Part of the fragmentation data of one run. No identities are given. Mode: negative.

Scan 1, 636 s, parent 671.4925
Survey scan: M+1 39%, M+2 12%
	671.4936; 999
	281.2493; 213
	269.2488; 127
	270.2515; 88
	669.4088; 56
	282.2532; 55
	126.9059; 41
	612.3315; 36

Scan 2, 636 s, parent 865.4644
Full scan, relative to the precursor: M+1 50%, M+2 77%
	865.4633; 999
	126.9052; 123
	315.1981; 82

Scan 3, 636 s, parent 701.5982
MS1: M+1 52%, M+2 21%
	641.5740; 999
	642.5739; 623
	312.2918; 308
	643.5734; 213
	313.2941; 91
	642.5479; 88
	242.9692; 63
	642.6232; 55

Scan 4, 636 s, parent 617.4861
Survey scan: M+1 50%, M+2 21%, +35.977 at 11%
	531.3708; 999
	363.1851; 994
	601.4498; 673
	602.4530; 549
	364.1839; 368
	532.3754; 347
	617.4797; 230
	533.3693; 213
	603.4489; 181
	601.4202; 115

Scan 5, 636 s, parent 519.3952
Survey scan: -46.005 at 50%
	473.3853; 999
	474.3890; 380
	475.3829; 105

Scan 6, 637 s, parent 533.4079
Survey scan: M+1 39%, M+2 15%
	473.3845; 999
	474.3876; 316
	475.3839; 106
	126.9035; 23
	387.2760; 20

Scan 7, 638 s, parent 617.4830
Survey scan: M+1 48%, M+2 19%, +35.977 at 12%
	531.3724; 999
	601.4492; 999
	363.1830; 881
	617.4866; 381
	532.3746; 377
	602.4529; 287
	364.1854; 242
	533.3740; 189

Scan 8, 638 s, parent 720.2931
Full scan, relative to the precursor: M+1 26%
	312.2928; 999
	313.2948; 829

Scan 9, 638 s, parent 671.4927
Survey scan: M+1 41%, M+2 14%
	671.4943; 999
	281.2466; 344
	269.2466; 142
	611.3295; 138
	270.2497; 136
	612.3337; 129
	269.2590; 74
	535.3615; 70
	593.3276; 70

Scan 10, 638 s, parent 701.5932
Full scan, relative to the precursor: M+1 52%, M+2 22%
	641.5740; 999
	642.5723; 423
	643.5765; 214
	312.2912; 109
	313.2945; 61

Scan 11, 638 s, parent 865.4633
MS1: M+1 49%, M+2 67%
	865.4639; 999
	126.9046; 500
	829.4838; 183

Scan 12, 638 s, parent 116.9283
	116.9282; 999
	100.9247; 301

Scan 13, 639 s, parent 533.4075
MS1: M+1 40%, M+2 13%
	473.3853; 999
	474.3872; 312
	475.3894; 69
	126.9047; 21

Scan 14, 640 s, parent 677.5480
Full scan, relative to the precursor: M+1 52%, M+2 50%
	126.9050; 999

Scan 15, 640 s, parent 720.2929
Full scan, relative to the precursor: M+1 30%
	312.2925; 999
	284.2949; 274
	314.2981; 270
	282.2870; 172
	313.2968; 172

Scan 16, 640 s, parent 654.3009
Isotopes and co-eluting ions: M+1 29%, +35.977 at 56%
	112.9858; 999
	167.0641; 48
	312.2917; 44
	595.4542; 32

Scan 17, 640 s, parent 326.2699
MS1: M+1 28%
	281.2502; 999

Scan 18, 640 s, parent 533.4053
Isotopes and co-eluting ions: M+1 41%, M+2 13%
	473.3850; 999
	474.3868; 466
	475.3835; 80
	126.9050; 45
	457.3535; 23
	473.3434; 22

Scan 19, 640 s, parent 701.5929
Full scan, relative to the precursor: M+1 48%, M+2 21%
	641.5724; 999
	642.5761; 500
	643.5767; 177
	312.2919; 67
	126.9040; 54
	654.6031; 30

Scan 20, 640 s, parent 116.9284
	116.9291; 999
	100.9261; 290

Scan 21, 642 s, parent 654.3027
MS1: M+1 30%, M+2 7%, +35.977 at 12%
	112.9859; 999
	162.9819; 46
	113.9889; 32

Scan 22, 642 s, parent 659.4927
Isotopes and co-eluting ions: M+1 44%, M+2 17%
	659.4931; 999
	269.2480; 486
	126.9039; 138
	533.3543; 88
	270.2550; 65

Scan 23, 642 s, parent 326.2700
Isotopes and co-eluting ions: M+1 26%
	281.2469; 999

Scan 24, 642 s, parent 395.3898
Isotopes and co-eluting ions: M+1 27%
	395.3914; 999

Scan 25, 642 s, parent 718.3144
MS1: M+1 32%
	312.2892; 999
	313.2915; 252
	534.2820; 205
	657.5530; 179
	671.6188; 171

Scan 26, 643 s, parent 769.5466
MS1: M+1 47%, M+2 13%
	769.5464; 999
	126.9047; 230
	255.2318; 43
	281.2475; 20
	113.0248; 18
	127.0021; 16
	282.2507; 12
	505.3025; 11
	608.9186; 10
	293.1800; 10

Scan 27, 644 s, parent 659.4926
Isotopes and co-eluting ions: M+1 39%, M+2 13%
	659.4914; 999
	269.2479; 476
	281.2395; 39
	612.3318; 37

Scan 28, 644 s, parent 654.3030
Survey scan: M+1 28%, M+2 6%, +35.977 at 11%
	112.9854; 999
	162.9825; 625
	118.9927; 187
	312.2909; 183
	313.2951; 75
	535.3033; 28
	117.9286; 24
	126.9044; 22
	163.9842; 22
	161.0257; 21

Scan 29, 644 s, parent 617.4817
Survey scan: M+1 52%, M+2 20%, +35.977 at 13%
	531.3743; 999
	363.1847; 987
	601.4485; 749
	617.4818; 664
	602.4506; 406
	532.3750; 282
	533.3724; 262
	364.1877; 208
	603.4537; 119
	601.4890; 92

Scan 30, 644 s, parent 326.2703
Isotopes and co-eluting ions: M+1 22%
	326.3143; 999

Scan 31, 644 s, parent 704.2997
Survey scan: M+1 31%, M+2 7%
	642.5762; 999
	643.5741; 945
	641.5743; 274
	642.5344; 130
	644.5798; 130
	254.2473; 122
	126.9042; 84

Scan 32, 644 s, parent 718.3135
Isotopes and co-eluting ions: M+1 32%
	312.2906; 999
	313.2961; 333
	241.2129; 288
	716.5919; 176
	341.2550; 150
	652.6337; 150

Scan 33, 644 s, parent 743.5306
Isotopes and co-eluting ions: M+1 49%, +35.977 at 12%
	743.5275; 999
	126.9057; 437
	696.6109; 185
	741.5186; 166
	116.9286; 129
	533.3489; 129
	429.2234; 126

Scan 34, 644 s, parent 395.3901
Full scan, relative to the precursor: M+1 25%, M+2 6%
	395.3892; 999

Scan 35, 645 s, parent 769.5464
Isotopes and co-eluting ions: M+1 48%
	769.5468; 999
	126.9052; 169
	255.2345; 38
	113.0238; 33
	281.2452; 16
	112.9862; 13
	114.0259; 10
	175.0254; 10
	505.2899; 10
	293.1822; 9

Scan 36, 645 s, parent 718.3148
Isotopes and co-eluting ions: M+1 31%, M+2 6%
	312.2908; 999
	313.2953; 174
	181.0856; 75
	227.2030; 61

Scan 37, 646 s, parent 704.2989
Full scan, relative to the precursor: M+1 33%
	642.5778; 999
	643.5779; 348
	644.5822; 274
	641.5768; 214
	292.3081; 107
	395.3870; 77

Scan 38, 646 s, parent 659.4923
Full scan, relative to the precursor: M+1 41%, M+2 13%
	659.4916; 999
	269.2467; 318
	611.3300; 80
	381.2733; 78
	126.9047; 71
	270.2561; 71
	185.0876; 63

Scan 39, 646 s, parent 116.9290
	116.9289; 999
	100.9261; 235

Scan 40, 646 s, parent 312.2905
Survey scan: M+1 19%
	311.1714; 999

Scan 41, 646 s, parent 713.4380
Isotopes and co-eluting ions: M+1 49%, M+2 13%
	713.4365; 999
	679.3959; 173
	649.3809; 102
	126.9043; 97
	363.1157; 86
	381.3657; 83
	366.3081; 71

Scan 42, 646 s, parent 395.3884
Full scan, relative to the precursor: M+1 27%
	395.3894; 999

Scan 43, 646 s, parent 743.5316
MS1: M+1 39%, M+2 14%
	743.5330; 999
	267.2355; 360
	126.9038; 307
	696.6104; 283
	113.0233; 279
	241.2183; 250
	678.4628; 245
	103.0042; 221
	227.2026; 187
	253.0953; 183

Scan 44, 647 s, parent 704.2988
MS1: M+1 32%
	642.5784; 999
	643.5773; 481
	644.5809; 183
	641.5798; 172
	126.9043; 124
	643.5488; 109
	312.2888; 56

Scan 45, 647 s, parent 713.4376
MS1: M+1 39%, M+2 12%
	713.4373; 999
	649.3906; 71
	353.0747; 64
	298.0707; 46
	312.2929; 41

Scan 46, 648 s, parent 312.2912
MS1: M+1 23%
	312.2918; 999
	126.9059; 802

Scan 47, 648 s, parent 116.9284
	116.9285; 999
	100.9242; 386

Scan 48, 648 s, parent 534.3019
	473.3843; 999
	474.3859; 480
	475.3839; 142
	126.9045; 107
	387.2749; 24
	476.3882; 22
	219.0917; 22

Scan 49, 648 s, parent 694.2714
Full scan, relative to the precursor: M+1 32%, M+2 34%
	126.9038; 999
	216.8317; 647
	677.4436; 522
	437.2639; 477
	255.2299; 454

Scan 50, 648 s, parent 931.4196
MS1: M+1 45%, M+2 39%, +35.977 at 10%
	126.9049; 999
	931.4188; 32

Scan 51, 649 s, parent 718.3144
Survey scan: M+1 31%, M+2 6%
	312.2919; 999
	313.2950; 274
	126.9055; 50
	314.2994; 34
	578.2627; 30
	538.8292; 28
	599.4067; 24

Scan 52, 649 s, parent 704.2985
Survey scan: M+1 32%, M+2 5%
	642.5751; 999
	643.5745; 446
	312.2920; 309
	644.5646; 117
	644.5903; 109
	641.5732; 93
	228.1603; 81
	579.2676; 77
	643.5483; 77

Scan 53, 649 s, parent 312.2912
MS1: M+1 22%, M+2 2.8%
	264.2696; 999
	312.2875; 949
	113.0603; 266

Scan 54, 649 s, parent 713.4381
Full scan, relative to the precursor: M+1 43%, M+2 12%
	713.4391; 999
	650.3868; 102
	363.1237; 77
	649.3844; 67
	326.0864; 64
	482.7168; 58

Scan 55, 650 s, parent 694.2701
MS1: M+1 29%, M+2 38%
	126.9043; 999

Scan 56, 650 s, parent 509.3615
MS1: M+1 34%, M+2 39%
	433.2649; 999

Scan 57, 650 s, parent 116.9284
	100.9245; 999
	116.9280; 915

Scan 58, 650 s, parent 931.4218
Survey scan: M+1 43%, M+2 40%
	126.9052; 999
	931.4176; 37

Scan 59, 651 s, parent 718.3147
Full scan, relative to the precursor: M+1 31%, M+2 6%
	312.2908; 999
	313.2938; 203
	578.2679; 33
	579.2704; 22

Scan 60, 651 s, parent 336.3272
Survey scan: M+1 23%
	336.3271; 999

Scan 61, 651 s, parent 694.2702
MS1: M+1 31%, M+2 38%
	693.4446; 999
	693.4689; 928

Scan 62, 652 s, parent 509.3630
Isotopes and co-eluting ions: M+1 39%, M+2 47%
	363.1782; 999

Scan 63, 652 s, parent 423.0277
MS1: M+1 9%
	423.4219; 999

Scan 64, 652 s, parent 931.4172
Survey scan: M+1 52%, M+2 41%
	126.9049; 999
	931.4271; 25

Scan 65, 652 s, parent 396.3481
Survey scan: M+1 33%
	336.3289; 999

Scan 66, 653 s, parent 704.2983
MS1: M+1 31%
	642.5766; 999
	643.5755; 586
	312.2911; 428
	641.5696; 192
	256.2664; 167
	702.4980; 129
	313.2953; 127
	644.5864; 118
	312.2772; 103
	300.2532; 87

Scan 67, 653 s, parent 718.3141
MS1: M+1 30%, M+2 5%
	312.2903; 999
	313.2954; 201
	578.2661; 32

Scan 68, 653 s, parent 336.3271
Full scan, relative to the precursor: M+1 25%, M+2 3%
	336.3274; 999
	336.3001; 64

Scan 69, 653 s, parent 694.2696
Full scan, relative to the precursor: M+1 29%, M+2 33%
	484.2995; 999
	531.3738; 638
	126.9076; 624
	329.2906; 611

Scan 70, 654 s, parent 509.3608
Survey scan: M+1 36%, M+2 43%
	293.2132; 999

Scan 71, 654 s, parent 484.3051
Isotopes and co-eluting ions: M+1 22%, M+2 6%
	312.2924; 999

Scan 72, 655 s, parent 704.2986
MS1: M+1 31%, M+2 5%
	642.5742; 999
	312.2907; 609
	643.5743; 524
	313.2933; 370
	641.5719; 288
	644.5773; 193
	256.2640; 141
	300.2545; 141
	409.0126; 118
	643.5449; 105

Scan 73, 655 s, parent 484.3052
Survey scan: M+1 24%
	339.3329; 999

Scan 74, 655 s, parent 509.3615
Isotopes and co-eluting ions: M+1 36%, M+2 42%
	433.2590; 999

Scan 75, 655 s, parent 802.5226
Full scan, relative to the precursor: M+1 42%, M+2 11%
	802.5201; 999
	255.2327; 362
	126.9042; 306
	241.2168; 231
	267.2323; 148
	324.2536; 110
	742.4910; 105
	237.0836; 99

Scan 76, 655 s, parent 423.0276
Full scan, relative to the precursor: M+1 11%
	423.4177; 999

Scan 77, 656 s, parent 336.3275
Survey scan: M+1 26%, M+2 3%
	336.3276; 999

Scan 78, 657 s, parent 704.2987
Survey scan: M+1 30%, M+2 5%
	642.5776; 999
	312.2877; 824
	643.5812; 554
	644.5793; 335
	313.2925; 307
	641.5672; 249
	256.2645; 170
	312.2646; 72
	231.0709; 69
	534.2787; 69

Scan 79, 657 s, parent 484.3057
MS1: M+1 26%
	168.0313; 999
	312.2886; 698

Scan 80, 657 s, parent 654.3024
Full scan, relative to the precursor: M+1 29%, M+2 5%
	312.2908; 999
	484.3050; 338
	189.0183; 237
	313.2936; 182
	171.0078; 145
	145.0287; 137
	485.3087; 91
	162.9818; 74
	118.9905; 43
	105.0160; 29

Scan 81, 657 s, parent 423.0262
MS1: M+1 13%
	423.4213; 999
	423.4008; 447

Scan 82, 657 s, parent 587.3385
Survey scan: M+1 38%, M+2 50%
	533.3491; 999
	112.9845; 549
	534.3593; 247
	255.2343; 235
	221.1547; 159

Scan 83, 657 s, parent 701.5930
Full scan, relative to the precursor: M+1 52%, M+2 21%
	641.5732; 999
	642.5763; 600
	643.5795; 199
	312.2888; 82
	350.9462; 34
	498.2865; 34
	642.4792; 34
	264.9810; 31
	641.6440; 28

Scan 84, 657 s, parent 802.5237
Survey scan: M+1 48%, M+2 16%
	802.5199; 999
	126.9047; 862
	281.2493; 731
	255.2330; 370
	391.2246; 282
	417.2390; 220
	172.9102; 189
	744.5267; 176
	548.3704; 163

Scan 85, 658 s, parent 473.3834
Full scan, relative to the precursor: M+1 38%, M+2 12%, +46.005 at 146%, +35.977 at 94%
	473.3842; 999
	219.0881; 149
	387.2751; 68
	457.3522; 61
	458.3403; 39

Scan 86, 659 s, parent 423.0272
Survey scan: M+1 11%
	357.1084; 999

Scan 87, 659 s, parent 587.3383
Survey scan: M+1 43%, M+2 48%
	533.3482; 999
	112.9855; 503
	255.2313; 326
	534.3452; 323
	310.2353; 150
	535.3567; 136

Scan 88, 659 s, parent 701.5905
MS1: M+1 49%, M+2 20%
	641.5717; 999
	642.5786; 352
	643.5749; 150
	312.2912; 105
	282.2807; 22
	328.2792; 21
	284.2950; 21

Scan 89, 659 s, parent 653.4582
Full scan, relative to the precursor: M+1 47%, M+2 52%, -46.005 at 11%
	312.2921; 999
	484.3051; 323
	145.0284; 252
	189.0185; 152
	313.2872; 127
	171.0056; 124
	118.9917; 114
	485.3127; 106
	112.9860; 76
	356.3102; 67

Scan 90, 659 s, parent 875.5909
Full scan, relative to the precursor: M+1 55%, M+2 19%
	875.5903; 999
	126.9040; 920
	116.9296; 230

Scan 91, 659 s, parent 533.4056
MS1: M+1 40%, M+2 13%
	473.3853; 999
	474.3875; 370
	475.3872; 67

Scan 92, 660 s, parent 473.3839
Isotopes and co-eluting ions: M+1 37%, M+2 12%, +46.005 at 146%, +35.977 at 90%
	473.3835; 999
	219.0878; 181
	457.3469; 45
	388.2692; 40

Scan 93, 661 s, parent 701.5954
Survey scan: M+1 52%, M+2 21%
	641.5730; 999
	642.5760; 507
	643.5743; 165
	312.2881; 65
	126.9059; 48
	245.1534; 28
	149.0009; 27
	226.8336; 24

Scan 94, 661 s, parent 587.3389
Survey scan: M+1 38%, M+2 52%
	533.3539; 999
	112.9847; 403
	534.3549; 386
	255.2375; 165
	126.9384; 144
	310.2422; 144
	534.3376; 140
	271.9254; 130

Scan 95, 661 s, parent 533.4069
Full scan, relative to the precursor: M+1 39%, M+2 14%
	473.3845; 999
	474.3864; 384
	475.3797; 108
	126.9052; 25

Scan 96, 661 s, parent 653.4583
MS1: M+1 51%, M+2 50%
	312.2913; 999
	162.9824; 235
	189.0173; 136
	485.3059; 132
	313.2864; 119
	484.3053; 97
	118.9921; 89
	534.3022; 82
	126.9052; 74

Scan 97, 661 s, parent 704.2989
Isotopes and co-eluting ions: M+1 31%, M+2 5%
	642.5719; 999
	312.2909; 592
	643.5774; 493
	644.5765; 285
	641.5782; 167
	313.2959; 146
	329.2816; 137
	230.8319; 127
	702.5436; 69

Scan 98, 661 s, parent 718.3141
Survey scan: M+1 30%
	312.2910; 999
	313.2952; 164
	282.9799; 26
	578.2655; 24
	514.2746; 22
	314.2983; 21

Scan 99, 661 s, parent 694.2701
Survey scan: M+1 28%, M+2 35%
	532.3794; 999

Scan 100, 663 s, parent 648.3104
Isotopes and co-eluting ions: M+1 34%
	100.0052; 999
	272.2545; 563
	593.3163; 563
	646.4573; 563

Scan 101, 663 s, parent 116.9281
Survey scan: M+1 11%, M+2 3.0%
	116.9286; 999
	100.9265; 289

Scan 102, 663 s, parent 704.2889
	642.5751; 999
	643.5746; 559
	312.2905; 397
	313.2922; 294
	644.5773; 186
	641.5730; 143
	226.8302; 75
	644.5512; 75
	324.2938; 59

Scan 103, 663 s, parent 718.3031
	312.2904; 999
	313.2935; 154
	514.2715; 21

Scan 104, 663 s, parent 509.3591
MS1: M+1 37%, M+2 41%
	126.9039; 999
	363.1864; 947
	137.0265; 637

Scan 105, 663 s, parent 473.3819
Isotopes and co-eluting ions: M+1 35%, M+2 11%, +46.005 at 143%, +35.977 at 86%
	473.3842; 999
	457.3565; 138
	387.2738; 128
	219.0882; 125

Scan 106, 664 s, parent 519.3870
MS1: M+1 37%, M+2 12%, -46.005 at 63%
	473.3828; 999
	474.3869; 407
	423.4155; 56
	423.4216; 46
	475.3947; 46

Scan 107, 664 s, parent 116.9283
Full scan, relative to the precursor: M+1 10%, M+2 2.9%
	116.9284; 999
	100.9252; 460

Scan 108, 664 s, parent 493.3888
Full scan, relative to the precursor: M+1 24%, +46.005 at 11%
	363.1862; 999
	433.2614; 319
	273.1599; 116

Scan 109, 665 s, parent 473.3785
	473.3835; 999
	457.3533; 113
	387.2770; 102
	219.0894; 83
	388.2785; 55

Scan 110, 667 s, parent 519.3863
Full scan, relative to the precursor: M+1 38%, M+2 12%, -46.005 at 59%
	473.3844; 999
	474.3873; 336
	475.3810; 117
	161.1010; 73
	423.4099; 68

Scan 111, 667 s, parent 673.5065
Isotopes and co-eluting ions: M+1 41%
	673.5072; 999
	283.2622; 217
	281.7309; 153
	310.2393; 136
	613.3352; 110

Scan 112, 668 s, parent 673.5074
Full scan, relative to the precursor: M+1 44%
	673.5077; 999
	269.2507; 285
	324.2538; 203
	269.2367; 195
	283.2639; 164

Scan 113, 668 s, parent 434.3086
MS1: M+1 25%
	337.2977; 999
	337.3099; 886
	312.2874; 854

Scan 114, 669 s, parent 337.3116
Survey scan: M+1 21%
	337.3094; 999

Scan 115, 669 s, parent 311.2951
	311.2961; 999
	274.8807; 173

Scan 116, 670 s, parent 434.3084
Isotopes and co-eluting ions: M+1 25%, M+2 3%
	312.2865; 999
	139.0220; 989
	337.3177; 718

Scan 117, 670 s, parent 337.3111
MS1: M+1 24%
	337.3124; 999
	336.3265; 371

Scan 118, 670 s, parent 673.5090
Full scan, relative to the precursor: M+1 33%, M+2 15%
	673.5120; 999
	283.2660; 446
	116.9282; 162

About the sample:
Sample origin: Asparagopsis taxiformis
MS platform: Bruker timsTOF
Study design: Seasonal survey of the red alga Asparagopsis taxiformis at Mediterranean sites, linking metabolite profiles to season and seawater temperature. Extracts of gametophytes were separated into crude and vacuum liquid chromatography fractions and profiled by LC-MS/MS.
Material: gametophyte thalli
Extract: crude extract
Sampling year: 2021
Time: Fall
Dataset: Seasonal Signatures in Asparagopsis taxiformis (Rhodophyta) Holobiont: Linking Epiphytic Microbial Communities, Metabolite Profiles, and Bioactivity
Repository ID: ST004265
